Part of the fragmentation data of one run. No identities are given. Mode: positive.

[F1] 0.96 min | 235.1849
[
- 86.095	1000
- 87.100	234
- 144.987	309
- 160.926	250
- 217.110	170
- 219.055	330
]

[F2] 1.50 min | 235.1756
[
- 86.094	1000
- 194.922	409
]

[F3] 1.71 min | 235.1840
[
- 86.094	141
- 99.984	49
- 190.000	23
- 192.949	33
- 235.182	1000
]

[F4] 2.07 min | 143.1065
[
- 85.065	136
- 107.087	123
- 108.088	106
- 120.026	110
- 125.099	129
- 143.108	1000
]

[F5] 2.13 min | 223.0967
[
- 97.036	761
- 99.046	845
- 129.009	901
- 141.090	507
- 156.047	1000
- 163.117	690
- 179.033	690
- 179.071	479
- 182.987	324
- 206.099	507
]

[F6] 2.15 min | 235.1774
[
- 86.095	1000
- 101.059	454
- 153.096	460
- 172.071	270
- 199.098	191
- 211.968	309
- 218.080	138
- 223.084	178
]

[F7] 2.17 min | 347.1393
[
- 165.069	71
- 167.073	117
- 185.080	1000
- 186.087	135
- 187.089	55
- 199.041	58
- 241.095	57
- 249.091	79
- 251.095	105
- 253.076	71
- 257.091	64
- 266.042	52
- 275.094	67
- 293.119	73
- 295.121	73
- 301.036	60
- 312.228	108
- 328.083	64
]

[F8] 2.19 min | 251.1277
[
- 123.041	61
- 151.078	70
- 153.126	30
- 159.063	63
- 163.090	108
- 215.092	68
- 217.107	106
- 233.092	86
- 235.069	83
- 251.125	1000
]

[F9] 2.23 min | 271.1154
[
- 143.105	106
- 155.069	112
- 161.057	67
- 165.074	87
- 166.128	64
- 169.078	106
- 193.122	147
- 195.062	70
- 213.141	94
- 227.168	89
- 228.076	106
- 237.116	57
- 252.159	103
- 253.140	67
- 271.114	1000
]

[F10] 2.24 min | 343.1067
[
- 109.026	38
- 109.098	44
- 137.061	122
- 173.080	45
- 177.091	82
- 181.050	1000
- 199.070	82
- 203.128	46
- 211.075	124
- 225.038	40
- 237.094	71
- 249.161	56
- 295.150	43
- 297.111	256
- 309.105	49
- 325.086	164
- 325.166	43
- 326.200	46
]

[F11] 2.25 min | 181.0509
[
- 163.075	71
- 181.050	1000
]

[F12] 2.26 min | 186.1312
[
- 75.024	99
- 99.054	48
- 99.122	56
- 111.041	105
- 127.096	143
- 131.084	113
- 141.097	123
- 145.099	79
- 146.104	107
- 151.112	87
- 159.966	87
- 163.115	1000
- 163.163	38
- 164.209	34
- 167.068	107
- 167.094	103
- 181.128	236
- 186.128	349
]

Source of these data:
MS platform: maXis
Sample: run type: blank
Dataset: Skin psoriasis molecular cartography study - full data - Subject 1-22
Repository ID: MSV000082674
